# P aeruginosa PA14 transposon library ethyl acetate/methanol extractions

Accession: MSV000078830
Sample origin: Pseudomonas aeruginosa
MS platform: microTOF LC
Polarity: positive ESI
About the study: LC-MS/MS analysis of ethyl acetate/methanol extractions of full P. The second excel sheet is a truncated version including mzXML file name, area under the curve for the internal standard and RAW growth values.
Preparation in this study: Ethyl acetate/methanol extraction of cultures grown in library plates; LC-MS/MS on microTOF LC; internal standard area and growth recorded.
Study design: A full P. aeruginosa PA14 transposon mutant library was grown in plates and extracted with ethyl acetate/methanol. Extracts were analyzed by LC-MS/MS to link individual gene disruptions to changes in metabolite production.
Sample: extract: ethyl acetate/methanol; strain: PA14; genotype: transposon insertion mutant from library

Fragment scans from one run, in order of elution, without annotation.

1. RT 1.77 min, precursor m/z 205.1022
115.055:54 117.061:36 118.067:88 130.066:18 142.068:41 143.074:70 144.080:56 146.061:100 159.089:15 170.060:13

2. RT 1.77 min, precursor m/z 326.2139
70.070:4 82.067:5 86.096:5 98.062:4 116.075:10 183.147:9 184.152:5 213.125:100 214.124:16 267.891:4

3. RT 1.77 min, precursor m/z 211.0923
117.050:4 168.069:85 169.072:18 181.080:5 182.086:10 183.091:56 184.095:10 196.063:34 197.069:16 211.090:100

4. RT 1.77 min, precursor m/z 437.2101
70.078:8 136.079:28 137.083:6 156.054:5 188.065:13 203.103:100 207.116:38 208.117:5 217.126:6 241.068:6

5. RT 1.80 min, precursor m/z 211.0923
110.072:8 167.077:4 168.069:100 169.073:14 182.085:6 183.094:25 184.099:4 196.063:45 197.065:9 211.089:97

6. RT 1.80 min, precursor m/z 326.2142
70.066:30 82.068:7 86.096:11 98.066:6 116.073:13 166.082:7 183.150:14 195.111:11 213.126:100 214.127:34

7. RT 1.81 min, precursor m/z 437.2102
136.079:48 159.095:5 188.068:12 203.101:100 205.103:7 207.113:17 213.129:7 227.114:6 235.108:6 322.121:5

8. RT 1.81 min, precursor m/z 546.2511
142.087:9 148.064:10 157.097:17 185.094:33 187.111:39 215.140:14 217.083:7 235.095:56 332.147:100 333.149:12

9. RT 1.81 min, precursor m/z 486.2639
86.100:14 120.079:19 124.079:10 207.117:11 208.111:17 209.095:14 226.107:12 242.155:15 245.115:100 246.115:22

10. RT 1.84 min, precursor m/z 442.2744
70.067:12 86.097:14 133.062:9 147.074:4 185.164:16 213.090:29 227.106:4 230.116:100 231.116:11 244.131:7

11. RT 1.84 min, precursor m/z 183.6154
82.056:10 86.094:7 93.048:7 110.073:100 111.077:15 116.073:7 156.070:7 178.131:5

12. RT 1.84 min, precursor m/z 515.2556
70.065:7 141.099:7 155.085:23 186.125:24 205.081:15 229.155:6 244.128:7 256.140:6 302.135:100 303.140:24
